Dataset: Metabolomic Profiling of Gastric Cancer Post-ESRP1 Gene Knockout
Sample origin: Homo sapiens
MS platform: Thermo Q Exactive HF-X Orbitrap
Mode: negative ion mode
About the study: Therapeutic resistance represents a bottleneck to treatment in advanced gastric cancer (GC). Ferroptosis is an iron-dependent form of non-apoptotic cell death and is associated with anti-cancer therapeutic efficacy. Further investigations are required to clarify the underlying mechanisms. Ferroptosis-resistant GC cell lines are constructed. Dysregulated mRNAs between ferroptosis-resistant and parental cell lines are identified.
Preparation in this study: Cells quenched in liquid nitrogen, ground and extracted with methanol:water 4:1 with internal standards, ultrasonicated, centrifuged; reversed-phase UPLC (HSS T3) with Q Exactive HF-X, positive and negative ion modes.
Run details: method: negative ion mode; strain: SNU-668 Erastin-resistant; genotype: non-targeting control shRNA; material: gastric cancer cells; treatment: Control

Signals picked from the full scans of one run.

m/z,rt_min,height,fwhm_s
96.9590,4.06,2.0e6,4
120.9538,4.07,1.6e6,29
92.9270,4.08,3.1e6,2
344.1822,4.09,2.6e6,3
130.0863,4.09,1.7e6,7
96.9685,4.10,1.1e6,2
91.0179,4.10,7.3e5,1
128.8910,4.11,3.7e6,1
401.2397,4.11,2.4e6,5
110.9249,4.11,1.9e6,6
96.9685,4.11,1.2e6,55
96.9210,4.11,4.6e5,42
338.2446,4.12,1.1e6,5
197.8576,4.12,3.4e5,2
195.8599,4.12,2.8e5,1
94.9239,4.14,2.5e6,4
89.0084,4.14,3.0e5,2
80.9737,4.14,3.0e6,10
102.9557,4.14,2.3e6,47
91.0189,4.14,7.4e5,2
139.0060,4.14,3.1e5,17
128.8911,4.15,3.6e6,3
120.9537,4.15,1.5e6,4
226.9655,4.15,9.0e5,146
110.9249,4.16,2.0e6,3
243.1711,4.16,3.0e5,3
164.9264,4.16,7.8e5,135
159.9811,4.17,3.6e5,31
197.8582,4.17,3.4e5,4
101.0233,4.18,4.8e5,109
89.0391,4.18,3.0e5,6
130.0863,4.18,1.8e6,11
110.9249,4.18,1.8e6,2
130.9826,4.18,1.6e6,40
108.9008,4.18,8.7e5,7
495.2085,4.19,7.7e5,3
128.8911,4.19,3.7e6,3
289.1013,4.19,1.2e6,3
844.8932,4.19,4.7e5,2
333.0910,4.20,4.8e5,3
187.0062,4.20,4.0e5,5
197.7556,4.20,3.2e5,2
82.9708,4.21,1.3e6,8
120.9537,4.22,1.4e6,3
110.9249,4.23,1.9e6,2
90.9862,4.23,7.5e5,1
644.2611,4.23,3.9e5,2
96.9590,4.23,1.9e6,3
197.7561,4.23,3.2e5,2
89.0075,4.23,3.2e5,2
241.1190,4.24,2.3e6,3
293.1140,4.25,1.7e6,3
989.3598,4.25,6.5e5,2
197.8590,4.25,3.0e5,2
89.0389,4.25,3.0e5,2
1034.8269,4.26,7.4e5,5
242.1224,4.26,3.0e5,4
163.8964,4.26,5.0e5,107
1042.4846,4.26,4.1e5,3
757.3552,4.26,3.7e5,3
80.9737,4.27,3.0e6,4
267.0733,4.27,8.5e5,65
1042.8193,4.27,2.9e5,3
1035.1611,4.28,7.4e5,5
96.9590,4.28,2.0e6,4
1034.4927,4.28,4.8e5,5
119.9459,4.28,1.3e6,41
110.9249,4.30,2.0e6,4
1035.4954,4.30,3.8e5,5
408.1768,4.30,2.8e5,2
197.8592,4.30,3.2e5,3
134.8936,4.31,1.5e6,7
330.1666,4.31,2.9e5,3
94.9239,4.32,2.7e6,7
110.9249,4.32,2.1e6,3
197.7558,4.32,3.1e5,4
120.9537,4.32,1.6e6,6
119.9459,4.32,1.4e6,5
130.9826,4.33,1.6e6,21
660.3094,4.33,2.8e5,3
751.3130,4.33,6.5e5,3
90.9861,4.34,7.7e5,1
211.8302,4.34,4.0e5,94
279.0805,4.34,3.3e5,3
501.2841,4.34,3.0e5,3
436.1716,4.35,6.9e5,2
751.8139,4.35,4.7e5,3
96.9589,4.36,1.9e6,4
110.9249,4.36,2.1e6,1
91.0189,4.36,7.6e5,2
197.8586,4.36,3.3e5,4
89.0388,4.36,3.1e5,4
80.9737,4.37,3.3e6,13
94.9241,4.38,2.7e6,2
120.9537,4.38,1.5e6,3
110.9249,4.39,2.2e6,1
197.7559,4.40,3.4e5,5
120.9537,4.41,1.6e6,1
131.8889,4.41,6.9e5,28
116.9274,4.42,2.4e6,12
